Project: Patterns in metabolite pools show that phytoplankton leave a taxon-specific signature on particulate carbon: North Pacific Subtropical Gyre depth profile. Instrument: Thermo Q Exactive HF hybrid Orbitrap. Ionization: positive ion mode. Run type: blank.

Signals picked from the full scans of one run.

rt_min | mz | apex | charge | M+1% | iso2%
6.24 | 399.229 | 7.4e4 | 2 | 39 | -
6.24 | 111.021 | 5.1e5 | - | - | -
6.25 | 216.095 | 5.7e4 | - | - | -
6.25 | 470.162 | 5.0e4 | - | - | -
6.26 | 111.021 | 5.2e5 | - | - | -
6.26 | 831.406 | 9.3e4 | - | - | -
6.26 | 867.387 | 7.5e4 | - | - | -
6.26 | 182.581 | 4.7e4 | - | - | -
6.28 | 813.376 | 3.1e5 | 1 | 42 | 13
6.28 | 835.358 | 1.8e5 | 1 | 39 | -
6.28 | 434.151 | 1.4e5 | 2 | 41 | -
6.28 | 885.397 | 8.1e4 | - | - | -
6.28 | 795.366 | 3.0e5 | 1 | 41 | -
6.28 | 426.165 | 2.8e5 | 2 | 43 | -
6.28 | 830.403 | 2.5e5 | - | - | -
6.28 | 471.185 | 9.8e4 | 1 | 26 | -
6.28 | 462.176 | 9.6e4 | 2 | 49 | -
6.28 | 858.434 | 5.2e4 | 1 | 48 | -
6.28 | 793.350 | 4.6e4 | - | - | -
6.29 | 494.260 | 1.8e5 | - | - | -
6.30 | 141.047 | 5.1e5 | - | - | -
6.30 | 127.039 | 3.3e5 | - | - | -
6.30 | 104.071 | 2.6e5 | - | - | -
6.30 | 218.157 | 2.5e5 | - | - | -
6.30 | 230.085 | 1.9e5 | - | - | -
6.30 | 123.056 | 1.8e5 | - | - | -
6.30 | 231.116 | 1.8e5 | - | - | -
6.30 | 126.055 | 1.6e5 | - | - | -
6.30 | 96.045 | 1.6e5 | - | - | -
6.30 | 151.092 | 1.1e5 | - | - | -
6.30 | 431.192 | 8.5e4 | 1 | 28 | -
6.30 | 118.087 | 8.5e4 | - | - | -
6.30 | 112.076 | 7.4e4 | - | - | -
6.30 | 143.034 | 7.1e4 | - | - | -
6.30 | 127.050 | 6.5e4 | - | - | -
6.30 | 129.066 | 6.4e4 | - | - | -
6.30 | 216.097 | 6.2e4 | - | - | -
6.30 | 168.123 | 5.4e4 | - | - | -
6.30 | 142.086 | 5.0e4 | - | - | -
6.30 | 196.126 | 4.9e4 | - | - | -
6.30 | 259.148 | 4.9e4 | - | - | -
6.31 | 575.271 | 5.4e4 | - | - | -
6.31 | 466.229 | 5.2e4 | - | - | -
6.31 | 721.329 | 1.2e5 | - | - | -
6.31 | 566.318 | 1.0e5 | 1 | 30 | -
6.31 | 602.288 | 7.3e4 | - | - | -
6.31 | 585.253 | 6.9e4 | - | - | -
6.31 | 396.260 | 6.1e4 | - | - | -
6.31 | 360.191 | 5.4e4 | - | - | -
6.31 | 361.197 | 4.8e4 | - | - | -
6.32 | 543.243 | 7.8e4 | - | - | -
6.32 | 615.265 | 6.3e4 | - | - | -
6.32 | 503.250 | 5.3e4 | - | - | -
6.32 | 651.323 | 4.9e4 | - | - | -
6.34 | 136.062 | 2.8e5 | - | - | -
6.34 | 141.047 | 1.7e5 | - | - | -
6.34 | 738.356 | 1.0e5 | - | - | -
6.34 | 380.141 | 8.6e4 | 2 | 43 | -
6.34 | 538.287 | 4.6e4 | - | - | -
6.35 | 703.318 | 8.7e4 | - | - | -
6.36 | 596.329 | 1.5e5 | 1 | 32 | -
6.36 | 296.141 | 9.4e4 | - | - | -
6.36 | 579.302 | 8.7e4 | - | - | -
6.36 | 216.160 | 7.5e4 | - | - | -
6.36 | 198.149 | 6.2e4 | - | - | -
6.37 | 624.360 | 3.6e5 | 1 | 33 | 8
6.37 | 601.284 | 2.3e5 | - | - | -
6.37 | 561.292 | 1.0e5 | - | - | -
6.37 | 603.264 | 8.2e4 | 1 | 30 | -
6.37 | 580.296 | 6.6e4 | 1 | 40 | -
6.37 | 598.308 | 4.7e4 | - | - | -
6.37 | 599.268 | 1.7e5 | 1 | 32 | -
6.37 | 626.340 | 1.2e5 | - | - | -
6.37 | 563.271 | 9.9e4 | - | - | -
6.37 | 542.282 | 6.6e4 | - | - | -
6.37 | 561.255 | 5.0e4 | - | - | -
6.38 | 156.991 | 4.0e5 | - | - | -
6.38 | 303.884 | 2.1e5 | - | - | -
6.38 | 545.260 | 6.8e4 | - | - | -
6.38 | 200.991 | 5.1e4 | - | - | -
6.38 | 145.035 | 2.4e5 | - | - | -
6.38 | 513.232 | 1.0e5 | 1 | 27 | -
6.39 | 111.021 | 5.0e5 | - | - | -
6.39 | 622.344 | 2.5e5 | 1 | 33 | -
6.39 | 536.308 | 2.0e5 | 1 | 28 | -
6.39 | 594.313 | 1.1e5 | 1 | 30 | -
6.39 | 559.276 | 1.1e5 | - | - | -
6.39 | 170.469 | 5.8e4 | - | - | -
6.39 | 897.398 | 5.8e4 | - | - | -
6.39 | 473.239 | 5.4e4 | - | - | -
6.39 | 504.187 | 5.4e4 | - | - | -
6.40 | 879.387 | 6.6e4 | - | - | -
6.40 | 308.120 | 4.8e4 | - | - | -
6.40 | 143.011 | 1.1e5 | - | - | -
6.40 | 369.152 | 1.1e5 | - | - | -
6.41 | 364.197 | 2.7e5 | 1 | 17 | -
6.41 | 442.208 | 1.5e5 | 1 | 19 | -
6.41 | 624.324 | 1.1e5 | 1 | 31 | -
6.41 | 347.170 | 4.7e4 | - | - | -
6.41 | 131.035 | 5.9e4 | - | - | -
